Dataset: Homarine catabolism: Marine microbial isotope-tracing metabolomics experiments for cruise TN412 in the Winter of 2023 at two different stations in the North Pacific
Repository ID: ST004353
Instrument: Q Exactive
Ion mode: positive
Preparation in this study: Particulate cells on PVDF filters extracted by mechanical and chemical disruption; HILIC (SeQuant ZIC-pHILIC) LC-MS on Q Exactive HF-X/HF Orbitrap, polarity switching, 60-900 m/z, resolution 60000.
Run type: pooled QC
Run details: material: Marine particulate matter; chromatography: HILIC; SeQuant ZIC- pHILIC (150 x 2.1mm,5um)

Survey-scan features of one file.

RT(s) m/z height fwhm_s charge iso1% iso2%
232 274.910 5.2e5 5 - - -
238 150.113 1.3e6 12 1 6 -
250 112.112 6.0e7 589 - - -
250 265.004 7.0e5 450 - - -
250 96.089 4.2e5 79 - - -
257 139.050 5.9e5 33 - - -
258 121.040 9.1e5 32 - - -
267 92.037 1.0e6 205 - - -
267 88.076 3.7e5 196 - - -
274 118.065 1.0e6 13 - - -
281 83.061 1.8e6 484 - - -
283 128.954 1.3e7 4 1 1 -
283 62.982 2.1e6 4 - - -
283 234.918 2.1e6 4 - - -
283 87.092 1.6e6 4 - - -
283 274.910 1.3e6 4 - - -
283 168.946 1.3e6 4 - - -
283 111.092 7.0e5 4 - - -
283 101.071 6.0e5 4 - - -
283 124.087 5.5e5 64 - - -
283 340.882 4.8e5 4 - - -
283 272.970 4.5e5 349 - - -
283 97.077 4.5e5 4 - - -
283 367.094 4.3e5 4 - - -
283 75.056 4.0e5 4 - - -
283 85.077 3.5e5 4 - - -
283 202.180 3.3e5 4 - - -
283 318.900 3.2e5 4 - - -
283 117.102 3.1e5 4 - - -
283 296.918 2.7e5 4 - - -
283 380.875 2.6e5 4 - - -
283 69.045 2.6e5 5 - - -
283 99.056 2.5e5 21 - - -
290 96.089 4.1e5 36 - - -
291 120.102 2.5e5 12 - - -
295 124.040 6.0e5 38 - - -
302 96.089 3.7e5 7 - - -
305 96.089 3.9e5 30 - - -
308 268.104 8.2e5 27 - - -
321 136.062 3.6e6 20 1 7 2
321 137.059 2.6e5 19 - - -
334 118.065 1.3e6 116 - - -
335 96.089 3.9e5 5 - - -
341 124.087 2.8e5 10 - - -
345 114.092 4.5e5 127 - - -
352 124.087 3.0e5 7 - - -
355 95.086 5.2e6 598 1 8 -
356 92.037 9.5e5 33 - - -
356 134.118 7.0e5 25 - - -
357 113.116 4.8e6 545 - - -
361 107.967 4.6e5 16 - - -
365 154.053 4.2e5 15 - - -
373 144.069 2.1e6 7 - - -
373 134.118 7.0e5 4 - - -
373 113.110 2.6e5 85 - - -
378 96.089 4.0e5 88 - - -
379 276.196 8.6e5 494 - - -
379 90.092 3.8e5 19 - - -
381 143.066 1.0e6 21 - - -
382 101.083 3.4e5 21 - - -
383 146.075 4.8e7 21 1 0 -
383 145.072 1.3e7 21 - - -
383 138.055 9.2e6 20 1 8 -
383 144.069 3.1e6 17 - - -
383 144.075 9.9e5 21 - - -
383 142.062 3.9e5 20 - - -
383 174.022 2.5e5 14 - - -
383 145.078 3.4e6 21 - - -
383 124.087 3.7e5 145 - - -
389 92.037 8.9e5 56 - - -
390 239.139 7.5e5 300 - - -
390 247.167 5.9e5 295 - - -
395 61.040 1.2e6 12 - - -
397 114.092 4.5e5 140 - - -
401 62.061 3.8e5 74 - - -
401 118.123 2.6e5 20 - - -
402 118.065 9.8e5 13 - - -
408 128.954 6.2e6 5 - - -
408 234.918 9.8e5 4 - - -
408 87.092 7.5e5 4 - - -
408 274.910 6.2e5 4 - - -
408 111.092 4.6e5 4 - - -
408 97.077 3.2e5 4 - - -
408 101.071 3.2e5 4 - - -
408 75.056 2.5e5 16 - - -
409 166.086 3.2e5 19 - - -
410 120.081 3.0e5 19 1 14 -
412 62.982 1.5e6 4 - - -
412 168.946 8.1e5 4 - - -
428 95.061 2.7e5 201 - - -
432 137.046 1.2e6 16 - - -
432 118.065 1.1e6 28 - - -
432 173.129 3.5e5 19 1 8 -
435 62.982 6.3e5 21 - - -
437 120.102 4.8e5 14 - - -
440 112.051 5.2e5 13 - - -
442 127.073 2.4e5 6 - - -
443 144.102 1.1e6 16 1 8 -
448 132.102 2.6e6 16 1 7 -
451 118.065 1.1e6 7 - - -
451 150.113 7.2e5 11 - - -
452 127.073 1.4e6 12 1 3 -
452 92.037 7.8e5 97 - - -
454 184.064 2.7e5 12 - - -
455 76.076 6.4e6 16 1 4 -
458 62.061 4.8e5 65 - - -
460 112.051 2.1e6 12 1 4 -
460 157.097 4.8e5 17 1 10 -
463 118.065 1.1e6 9 - - -
466 88.076 3.4e5 58 - - -
476 62.061 5.2e5 5 - - -
477 179.005 4.5e5 14 1 9 -
484 118.086 8.5e7 14 1 6 -
484 123.097 5.0e5 14 - - -
484 204.123 2.5e5 17 - - -
485 124.100 2.3e6 14 - - -
487 119.084 5.5e5 14 - - -
488 62.982 3.3e5 64 - - -
489 132.102 4.4e5 15 - - -
490 155.054 3.3e5 11 - - -
499 164.057 2.6e5 15 1 9 -
500 118.066 1.1e6 33 - - -
515 141.031 4.6e5 11 - - -
516 138.055 2.1e6 15 1 9 -
518 194.085 3.0e5 196 - - -
519 158.154 4.9e5 33 1 11 -
519 164.092 4.4e5 17 1 7 -
522 118.065 1.1e6 22 - - -
523 234.077 1.3e6 125 - - -
523 96.089 2.8e5 92 - - -
525 171.113 2.2e6 250 - - -
532 118.065 1.2e6 9 - - -
532 175.108 2.7e5 19 - - -
535 170.118 2.5e5 13 - - -
540 162.113 3.0e6 14 1 8 -
541 118.065 1.1e6 7 - - -
543 174.039 3.3e6 13 1 8 1
543 153.054 4.1e5 11 1 11 -
543 86.061 3.0e5 142 - - -
544 152.057 7.4e6 12 1 6 1
545 236.149 1.6e6 12 1 14 2
545 148.097 1.0e6 13 1 6 -
545 146.118 2.4e5 11 1 14 -
549 121.032 5.8e6 11 1 5 5
551 139.050 1.4e6 11 1 6 -
552 165.058 1.6e6 13 1 8 5
552 160.097 1.2e6 14 1 8 -
552 180.102 3.8e5 12 1 12 -
552 147.048 3.0e5 12 1 6 -
553 166.072 5.6e5 14 1 9 -
555 72.081 2.8e5 12 - - -
556 164.092 1.7e6 11 1 7 4
557 118.065 1.1e6 10 - - -
557 277.090 8.4e5 12 1 9 -
559 143.082 2.8e5 14 - - -
560 62.982 7.4e5 4 - - -
560 274.910 4.6e5 4 - - -
563 72.081 3.6e5 6 - - -
563 92.037 6.8e5 112 - - -
564 124.898 2.7e5 4 - - -
566 210.145 4.0e5 12 - - -
568 124.898 4.3e5 4 - - -
571 118.065 1.1e6 5 - - -
574 155.082 3.6e6 11 1 7 1
580 118.065 1.3e6 10 - - -
580 124.087 2.5e5 107 - - -
581 106.087 7.2e6 14 1 4 -
581 88.076 9.8e5 19 1 4 -
581 152.071 2.4e5 13 - - -
583 139.050 2.2e6 10 1 6 -
585 116.071 4.1e6 11 1 5 -
585 70.066 5.7e5 12 1 6 -
587 143.082 2.7e5 11 - - -
593 118.065 1.2e6 10 - - -
593 126.895 5.3e5 26 - - -
594 190.107 5.2e5 30 - - -
595 124.898 4.7e5 26 - - -
602 174.149 4.4e5 11 1 10 -
604 128.954 1.4e6 15 - - -
604 106.087 3.4e5 17 - - -
606 234.077 1.2e6 30 1 8 -
606 143.082 3.1e5 9 1 9 -
606 166.086 2.6e5 12 - - -
607 277.090 6.5e5 14 1 12 -
610 132.102 1.8e7 13 1 8 1
610 62.061 6.2e5 146 - - -
611 104.071 3.1e6 205 1 5 -
611 367.094 3.6e5 30 1 8 -
611 86.061 3.4e5 64 - - -
613 160.097 8.1e5 12 1 9 -
615 338.342 8.3e5 487 - - -
615 80.948 4.6e5 19 - - -
615 182.081 3.2e5 16 1 12 -
615 149.023 3.0e5 259 1 13 -
615 223.977 2.5e5 22 - - -
616 250.988 1.0e7 450 1 2 -
616 203.053 3.4e5 10 - - -
617 268.014 7.1e5 448 - - -
621 246.097 2.6e6 9 1 12 2
623 212.095 2.0e7 53 1 8 -
